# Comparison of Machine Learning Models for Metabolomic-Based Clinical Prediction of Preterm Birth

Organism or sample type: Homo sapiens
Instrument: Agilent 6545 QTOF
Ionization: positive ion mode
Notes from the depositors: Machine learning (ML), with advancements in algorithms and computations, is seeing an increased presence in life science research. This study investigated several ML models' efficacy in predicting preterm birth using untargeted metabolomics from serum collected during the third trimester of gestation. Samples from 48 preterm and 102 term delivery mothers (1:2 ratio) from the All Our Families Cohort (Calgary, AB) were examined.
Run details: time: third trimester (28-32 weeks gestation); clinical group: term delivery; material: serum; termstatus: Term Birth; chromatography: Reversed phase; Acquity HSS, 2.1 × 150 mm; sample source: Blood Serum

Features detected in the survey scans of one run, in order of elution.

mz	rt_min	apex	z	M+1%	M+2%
927.548	5.08	1.6e3	2	88	-
534.347	5.08	1.5e3	-	-	-
201.112	5.08	5.0e2	-	-	-
991.085	5.08	4.9e2	-	-	-
873.015	5.09	9.1e2	-	-	-
386.274	5.09	6.9e2	-	-	-
879.521	5.09	6.6e2	-	-	-
177.089	5.09	1.8e3	-	-	-
317.156	5.10	8.3e2	-	-	-
155.107	5.10	4.8e2	-	-	-
509.292	5.11	7.7e2	-	-	-
873.513	5.11	5.3e2	-	-	-
212.059	5.11	5.0e2	-	-	-
983.080	5.11	1.2e3	2	127	-
879.020	5.11	5.7e2	-	-	-
199.131	5.11	5.2e2	-	-	-
384.203	5.12	2.4e3	2	33	-
145.070	5.12	2.3e3	-	-	-
213.146	5.12	2.0e3	-	-	-
189.089	5.12	1.7e3	-	-	-
369.180	5.12	8.3e2	2	41	-
745.417	5.12	7.8e2	1	43	-
124.557	5.12	7.4e2	-	-	-
373.212	5.12	4.9e2	-	-	-
125.541	5.12	4.6e2	-	-	-
381.726	5.12	1.3e3	2	41	-
287.146	5.13	1.1e3	-	-	-
125.096	5.13	8.9e2	-	-	-
913.544	5.13	4.8e2	-	-	-
239.089	5.13	2.3e3	-	-	-
934.553	5.13	6.5e2	2	87	-
984.583	5.14	5.5e2	-	-	-
483.293	5.14	8.1e2	-	-	-
300.216	5.15	9.7e2	-	-	-
594.360	5.16	7.7e2	-	-	-
990.587	5.16	6.5e2	-	-	-
251.088	5.17	1.5e3	-	-	-
157.133	5.17	9.8e2	-	-	-
266.003	5.17	4.7e2	-	-	-
269.099	5.18	1.7e3	-	-	-
123.091	5.18	4.8e2	-	-	-
990.087	5.19	5.4e2	-	-	-
69.994	5.19	4.9e2	-	-	-
249.109	5.19	1.6e3	-	-	-
583.328	5.19	1.1e3	1	32	-
403.739	5.19	9.5e2	2	38	-
405.208	5.19	7.7e2	-	-	-
608.376	5.19	5.1e2	-	-	-
406.216	5.20	1.6e3	2	37	-
240.121	5.20	1.0e3	-	-	-
150.091	5.20	8.6e2	-	-	-
131.085	5.20	5.2e2	-	-	-
164.104	5.21	1.0e3	-	-	-
210.065	5.22	3.3e3	1	10	29
190.081	5.22	3.3e3	-	-	-
430.299	5.22	7.1e2	-	-	-
107.513	5.22	5.7e2	-	-	-
263.125	5.23	1.5e3	-	-	-
249.133	5.23	1.2e3	-	-	-
135.044	5.23	1.0e3	-	-	-
194.117	5.23	7.1e2	-	-	-
210.111	5.23	5.0e2	-	-	-
553.318	5.23	4.8e2	-	-	-
266.159	5.23	4.7e2	-	-	-
167.107	5.23	1.0e3	-	-	-
217.107	5.24	1.4e3	-	-	-
173.081	5.24	6.6e2	-	-	-
135.080	5.24	5.9e2	-	-	-
317.192	5.25	2.1e3	-	-	-
698.784	5.25	1.9e3	2	76	-
207.159	5.26	2.5e3	1	12	-
720.767	5.26	1.9e3	2	70	-
717.758	5.26	1.8e3	2	70	-
316.172	5.26	1.1e3	-	-	-
123.057	5.26	9.1e2	-	-	-
709.775	5.27	2.3e3	2	80	-
283.114	5.27	2.0e3	-	-	-
205.084	5.27	1.6e3	-	-	-
243.120	5.27	1.0e3	-	-	-
428.229	5.27	9.7e2	2	38	-
299.182	5.27	7.6e2	-	-	-
425.752	5.27	4.9e2	-	-	-
191.068	5.27	5.0e2	-	-	-
725.743	5.27	4.6e2	-	-	-
291.112	5.28	1.7e3	-	-	-
222.110	5.28	6.1e2	-	-	-
297.130	5.28	1.6e3	-	-	-
186.149	5.28	8.1e2	-	-	-
321.130	5.28	6.3e2	-	-	-
279.120	5.29	1.7e3	-	-	-
206.115	5.29	1.3e3	-	-	-
386.240	5.29	8.6e2	-	-	-
295.151	5.30	2.9e3	1	14	-
208.131	5.30	2.4e3	1	13	-
231.158	5.30	3.2e3	1	12	-
253.104	5.30	1.7e3	-	-	-
144.062	5.30	7.0e2	-	-	-
497.308	5.30	6.4e2	-	-	-
184.133	5.30	5.6e2	-	-	-
343.172	5.31	3.2e3	1	18	-
